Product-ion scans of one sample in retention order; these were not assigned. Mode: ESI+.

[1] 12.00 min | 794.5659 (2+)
- tall: 184.0731
- medium: 146.9814, 86.0963
- short: 611.4975, 185.0767, 609.5618, 124.9996, 264.2674, 95.0854, 81.0699, 589.5142, 653.5325, 735.4903

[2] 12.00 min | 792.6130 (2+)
- tall: 184.0731
- short: 86.0963, 607.5544, 185.0767, 651.5220, 124.9996, 95.0854, 81.0697

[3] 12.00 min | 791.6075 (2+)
- tall: 184.0731
- medium: 606.5513, 185.0766
- short: 86.0963, 650.5101, 95.0853, 164.0076, 120.9655, 124.9995, 81.0698, 97.1011, 83.0853, 67.0541, 71.0854, 69.0698

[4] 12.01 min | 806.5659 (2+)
- tall: 146.9815, 623.4993
- medium: 86.0962, 184.0731, 601.5189
- short: 747.4907, 81.0697, 95.0856, 67.0541, 57.0699, 806.5553, 69.0698, 109.1009, 71.0728, 83.0855, 71.0853, 93.0697, 121.1007

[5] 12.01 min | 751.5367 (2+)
- tall: 184.0730
- medium: 388.2825
- short: 79.0541, 67.0542, 93.0698, 266.2835, 86.0962, 185.0768, 91.0540, 364.2594, 95.0853, 81.0697, 105.0697, 119.0851, 124.9999, 107.0854, 131.0852, 282.2783

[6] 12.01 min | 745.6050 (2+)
- tall: 184.0732
- short: 604.5263, 86.0962, 185.0766, 124.9996, 81.0697, 95.0853

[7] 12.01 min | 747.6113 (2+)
- tall: 184.0730
- short: 86.0962, 185.0766, 124.9996

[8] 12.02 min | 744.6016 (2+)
- tall: 184.0730
- short: 86.0962, 185.0765, 124.9995, 603.5232

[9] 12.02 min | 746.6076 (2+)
- tall: 184.0730
- short: 86.0962, 124.9995, 185.0767, 60.0808

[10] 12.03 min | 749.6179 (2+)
- tall: 184.0730
- short: 86.0962, 386.2763, 385.2727, 124.9997, 67.0541, 185.0769, 93.0698, 79.0540, 91.0539, 81.0697, 266.2838, 95.0854, 364.2595, 365.2643, 267.2859

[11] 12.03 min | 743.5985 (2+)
- tall: 184.0730
- short: 86.0962, 185.0768, 124.9996, 602.5175, 60.0808

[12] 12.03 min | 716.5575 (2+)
- tall: 184.0730
- short: 86.0962, 124.9995

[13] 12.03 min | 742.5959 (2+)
- tall: 184.0730
- short: 86.0962, 601.5173, 185.0767, 124.9995, 95.0853

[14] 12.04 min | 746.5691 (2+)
- tall: 184.0730
- short: 86.0962, 185.0766, 124.9995

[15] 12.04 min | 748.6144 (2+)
- tall: 184.0730
- medium: 385.2724, 364.2600, 93.0697, 67.0541, 266.2838, 91.0540, 81.0697, 79.0540
- short: 95.0852, 185.0766, 86.0963, 119.0852, 105.0698, 131.0852, 121.1009, 145.1009, 69.0699

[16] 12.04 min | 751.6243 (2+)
- tall: 184.0731
- medium: 388.2825
- short: 86.0963, 364.2607, 93.0697, 266.2838, 91.0541, 79.0541, 67.0542, 81.0699, 185.0767, 105.0698, 124.9994, 119.0852, 95.0852, 131.0853, 107.0852, 60.0808

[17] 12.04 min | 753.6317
- tall: 184.0730
- short: 86.0962, 185.0768, 124.9994, 570.5191, 388.2827

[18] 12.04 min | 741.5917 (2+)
- tall: 184.0730
- short: 86.0962, 185.0765, 124.9996

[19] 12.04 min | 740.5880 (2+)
- tall: 184.0730
- short: 86.0962, 185.0763, 124.9997

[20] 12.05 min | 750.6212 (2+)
- tall: 184.0731
- medium: 185.0766
- short: 86.0962, 387.2789, 124.9997

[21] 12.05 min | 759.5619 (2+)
- tall: 184.0730
- medium: 146.9815, 86.0962
- short: 388.2830, 185.0766, 124.9994, 576.4944, 79.0540, 91.0540, 554.5119, 93.0696, 60.0808

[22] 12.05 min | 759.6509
- tall: 184.0730
- medium: 86.0962, 146.9814
- short: 388.2827, 185.0765, 576.4929, 124.9995, 554.5127, 81.0697, 372.2863, 274.3100, 93.0697

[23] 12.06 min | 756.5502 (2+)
- tall: 184.0730
- medium: 146.9815, 86.0962
- short: 185.0765, 573.4821, 551.5035, 124.9996, 95.0854, 60.0808, 697.4727

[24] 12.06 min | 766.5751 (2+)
- tall: 184.0730
- medium: 341.3037, 625.5178, 86.0961
- short: 146.9816, 95.0851, 57.0700, 67.0541, 71.0855, 81.0696, 91.0539, 109.1010, 131.0854, 79.0540, 124.9996, 85.1009, 93.0697, 339.2882

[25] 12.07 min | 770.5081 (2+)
- tall: 184.0731, 146.9815, 120.9659
- medium: 164.0079, 86.0962, 629.4973, 727.4636, 279.2668, 487.2226, 81.0698, 67.0541, 95.0853, 145.9976, 587.5295, 57.0699, 93.0697, 83.0853, 91.0540

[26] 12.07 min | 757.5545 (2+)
- tall: 184.0730
- short: 86.0961, 146.9815, 185.0770, 388.2809, 124.9996

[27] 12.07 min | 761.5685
- tall: 184.0730
- short: 86.0962, 388.2823, 185.0765, 146.9814, 124.9995, 93.0700, 374.2921, 60.0807

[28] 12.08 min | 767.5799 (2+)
- tall: 184.0730
- medium: 146.9814, 86.0963, 185.0767
- short: 626.5184, 584.5186, 341.3043, 95.0854, 342.3083, 124.9992, 57.0701, 562.5403, 67.0541, 81.0696, 71.0853, 85.1008, 60.0807, 91.0537

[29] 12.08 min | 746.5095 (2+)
- tall: 184.0731
- short: 86.0962, 185.0767, 120.9659, 164.0079, 124.9995, 605.4855, 60.0808, 703.4639

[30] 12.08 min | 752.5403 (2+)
- tall: 184.0731
- short: 185.0763, 86.0963, 389.2858, 388.2818, 93.0697, 124.9995, 81.0700

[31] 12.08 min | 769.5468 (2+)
- tall: 184.0730
- medium: 146.9815, 86.0962, 628.5277
- short: 586.5283, 81.0697, 57.0700, 95.0853, 344.3146, 185.0760, 91.0540, 564.5490, 67.0542, 93.0696, 71.0854, 85.1009, 109.1011, 124.9994

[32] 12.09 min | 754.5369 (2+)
- tall: 184.0730
- short: 185.0764, 86.0962, 327.2883, 613.5143, 104.1068, 57.0700, 124.9996, 71.0852, 95.0853, 85.1009, 60.0808, 81.0696, 67.0541

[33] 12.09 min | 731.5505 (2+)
- tall: 184.0730
- medium: 364.2827
- short: 368.2722, 86.0962, 67.0542, 95.0853, 81.0697, 119.0852, 270.2969, 91.0540, 79.0540, 203.1790, 93.0696, 133.1007, 105.0694, 121.1011, 590.5218, 124.9993

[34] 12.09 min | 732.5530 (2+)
- tall: 184.0730
- short: 185.0764, 86.0962, 364.2831, 67.0541, 81.0696, 95.0853, 365.2867, 91.0539, 133.1007, 119.0850, 79.0540, 93.0698, 105.0696, 121.1004, 369.2762, 69.0697, 368.2730

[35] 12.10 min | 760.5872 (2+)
- tall: 184.0730
- short: 86.0962, 185.0763, 124.9996, 146.9814, 60.0808

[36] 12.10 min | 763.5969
- tall: 184.0730
- short: 86.0962, 146.9816, 124.9997

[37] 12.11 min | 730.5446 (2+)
- tall: 184.0730
- medium: 589.5173, 81.0698, 95.0854, 67.0542, 91.0541, 119.0853, 121.1011, 135.1166, 69.0698, 93.0697
- short: 133.1015, 83.0855, 364.2889, 79.0541, 86.0962, 109.1010, 107.0854

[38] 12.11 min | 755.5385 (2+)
- tall: 184.0730
- short: 86.0962, 104.1067, 185.0763, 124.9992, 120.9656, 614.5163, 164.0079

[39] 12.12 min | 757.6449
- tall: 184.0730
- short: 86.0962, 616.5271, 146.9816, 120.9657, 124.9992, 185.0765, 164.0080, 330.2982, 91.0540

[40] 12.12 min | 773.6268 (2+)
- tall: 184.0730
- short: 86.0962, 185.0764, 124.9995, 60.0809, 146.9815

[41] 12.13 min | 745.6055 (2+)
- tall: 184.0730
- short: 86.0962, 185.0767, 124.9996

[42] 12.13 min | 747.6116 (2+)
- tall: 184.0729
- short: 120.9658, 164.0079, 86.0962, 185.0764, 606.4910, 704.4674, 124.9996

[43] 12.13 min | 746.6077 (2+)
- tall: 184.0730
- medium: 120.9658, 164.0079, 605.4872, 703.4672
- short: 185.0764, 86.0960, 279.2669, 463.2206, 95.0853, 81.0697, 67.0541, 93.0698, 145.9973, 97.0645, 79.0541, 176.9924, 121.1008

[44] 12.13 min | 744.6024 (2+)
- tall: 184.0730
- short: 86.0962, 185.0767, 124.9996, 60.0810

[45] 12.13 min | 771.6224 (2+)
- tall: 184.0730
- short: 86.0962, 185.0766, 124.9995

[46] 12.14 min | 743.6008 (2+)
- tall: 184.0730
- short: 86.0962, 185.0766, 124.9995

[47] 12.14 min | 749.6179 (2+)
- tall: 184.0730
- medium: 164.0077, 120.9659
- short: 86.0963, 608.4983, 706.4740, 282.2775, 466.2301, 124.9996, 185.0763, 81.0699, 385.2741, 95.0853, 386.2761, 69.0697, 100.0744, 67.0542, 93.0698

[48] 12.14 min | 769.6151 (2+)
- tall: 184.0730
- short: 86.0962, 185.0766, 124.9996

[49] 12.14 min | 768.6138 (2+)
- tall: 184.0730
- short: 86.0963, 185.0767, 124.9994, 60.0808

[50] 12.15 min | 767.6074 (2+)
- tall: 184.0730
- short: 86.0962, 185.0764, 124.9996

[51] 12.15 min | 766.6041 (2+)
- tall: 184.0730
- short: 86.0962, 185.0766, 124.9997

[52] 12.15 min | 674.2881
- tall: 311.2578, 674.2873
- medium: 55.9257, 75.3195, 81.4572, 64.8716

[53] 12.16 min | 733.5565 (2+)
- tall: 364.2832, 184.0730, 272.3044, 592.5726, 95.0853, 81.0697, 370.2787, 91.0541
- medium: 67.0541, 93.0697, 119.0851, 121.1010, 79.0541, 105.0697, 133.1009, 203.1794, 69.0699, 132.0645

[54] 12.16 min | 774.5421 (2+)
- tall: 184.0730
- medium: 185.0766
- short: 86.0962, 124.9996, 385.2734

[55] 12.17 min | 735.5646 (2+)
- tall: 184.0731
- medium: 364.2826, 185.0768, 86.0962
- short: 274.3104, 91.0540, 119.0854, 594.5759, 93.0696, 95.0853, 81.0695, 372.2881, 67.0542, 105.0694, 79.0540, 121.1010, 203.1792, 133.1009

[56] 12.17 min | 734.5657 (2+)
- tall: 184.0730
- short: 86.0962, 593.5709, 124.9994, 81.0696, 95.0853

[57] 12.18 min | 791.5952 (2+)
- tall: 146.9814, 184.0730
- medium: 86.0962, 608.5297, 586.5487, 606.5526, 732.5181
- short: 95.0854, 57.0700, 81.0697, 109.1009, 124.9995, 85.1008, 83.0855, 71.0854, 791.5873, 69.0698, 97.1010

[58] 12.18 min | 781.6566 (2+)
- tall: 184.0731
- short: 86.0962, 185.0766, 104.1068, 124.9994, 60.0809

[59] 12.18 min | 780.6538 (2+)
- tall: 184.0730
- medium: 104.1068, 185.0767
- short: 86.0963, 124.9995, 60.0810

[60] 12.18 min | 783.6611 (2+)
- tall: 184.0731, 146.9815
- medium: 86.0962, 600.5037
- short: 578.5213, 724.4960, 124.9995, 185.0765, 95.0849, 599.4981, 91.9977, 81.0695, 71.0854, 147.9852, 57.0700

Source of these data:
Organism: Homo sapiens
MS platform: Thermo Q Exactive Orbitrap
Preparation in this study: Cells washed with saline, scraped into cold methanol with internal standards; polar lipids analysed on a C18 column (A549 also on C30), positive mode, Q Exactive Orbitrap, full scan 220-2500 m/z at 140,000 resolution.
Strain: A549
Time: 24 hours
Method: reversed phase C18, positive mode
Material: lung cancer cells
Genotype: wild type
Project: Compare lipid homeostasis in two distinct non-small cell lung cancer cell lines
